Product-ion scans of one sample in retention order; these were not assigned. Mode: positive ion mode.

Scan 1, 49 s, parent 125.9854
| mass | RelativeIntensity |
| :--- | :--- |
| 100.934 | 800 |
| 100.942 | 270 |
| 103.054 | 874 |
| 103.076 | 47 |
| 123.956 | 1000 |
| 123.965 | 361 |
| 123.980 | 111 |

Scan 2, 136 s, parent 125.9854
| mass | RelativeIntensity |
| :--- | :--- |
| 109.053 | 225 |
| 109.100 | 1000 |
| 109.134 | 40 |
| 111.067 | 245 |
| 111.075 | 73 |

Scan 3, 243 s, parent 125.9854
| mass | RelativeIntensity |
| :--- | :--- |
| 100.803 | 224 |
| 108.105 | 1000 |
| 111.041 | 536 |
| 111.048 | 538 |

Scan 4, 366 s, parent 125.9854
| mass | RelativeIntensity |
| :--- | :--- |
| 100.072 | 1000 |
| 100.079 | 636 |
| 100.953 | 169 |

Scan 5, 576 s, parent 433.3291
| mass | RelativeIntensity |
| :--- | :--- |
| 100.119 | 29 |
| 117.999 | 35 |
| 119.081 | 111 |
| 119.098 | 22 |
| 141.149 | 44 |
| 141.162 | 47 |
| 148.999 | 22 |
| 149.023 | 1000 |
| 149.051 | 38 |
| 150.026 | 296 |
| 154.121 | 20 |
| 168.037 | 31 |
| 169.059 | 55 |
| 202.111 | 67 |
| 245.139 | 24 |
| 275.112 | 24 |
| 288.925 | 41 |
| 319.180 | 20 |
| 335.161 | 62 |
| 335.215 | 43 |
| 335.240 | 21 |
| 345.807 | 24 |
| 351.111 | 44 |
| 367.031 | 37 |
| 389.340 | 20 |
| 393.818 | 46 |
| 394.221 | 47 |
| 399.285 | 63 |

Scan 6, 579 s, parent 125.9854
| mass | RelativeIntensity |
| :--- | :--- |
| 100.955 | 1000 |
| 100.961 | 546 |
| 112.091 | 150 |
| 116.971 | 357 |
| 116.995 | 43 |

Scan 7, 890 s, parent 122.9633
| mass | RelativeIntensity |
| :--- | :--- |
| 100.954 | 113 |
| 100.990 | 31 |
| 107.025 | 132 |
| 109.942 | 1000 |
| 109.970 | 21 |
| 110.942 | 92 |
| 111.979 | 20 |
| 113.963 | 44 |
| 122.962 | 142 |

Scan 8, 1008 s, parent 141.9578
| mass | RelativeIntensity |
| :--- | :--- |
| 100.931 | 394 |
| 102.012 | 146 |
| 102.021 | 24 |
| 102.948 | 23 |
| 103.954 | 65 |
| 104.007 | 1000 |
| 104.016 | 142 |
| 104.957 | 26 |
| 109.966 | 21 |
| 111.921 | 33 |
| 113.962 | 48 |
| 128.839 | 23 |

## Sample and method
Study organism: Environmental
Acquired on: Agilent 6545 LC/Q-TOF
Study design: Ex vivo communities derived from human microbiome samples were incubated with a range of drugs to study microbial drug metabolism. Runs cover drug incubations in several donor communities and in GAM medium with each drug.
Material: ex vivo human gut microbiome community
Dataset: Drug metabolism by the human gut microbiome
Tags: Human microbiome, drug metabolism
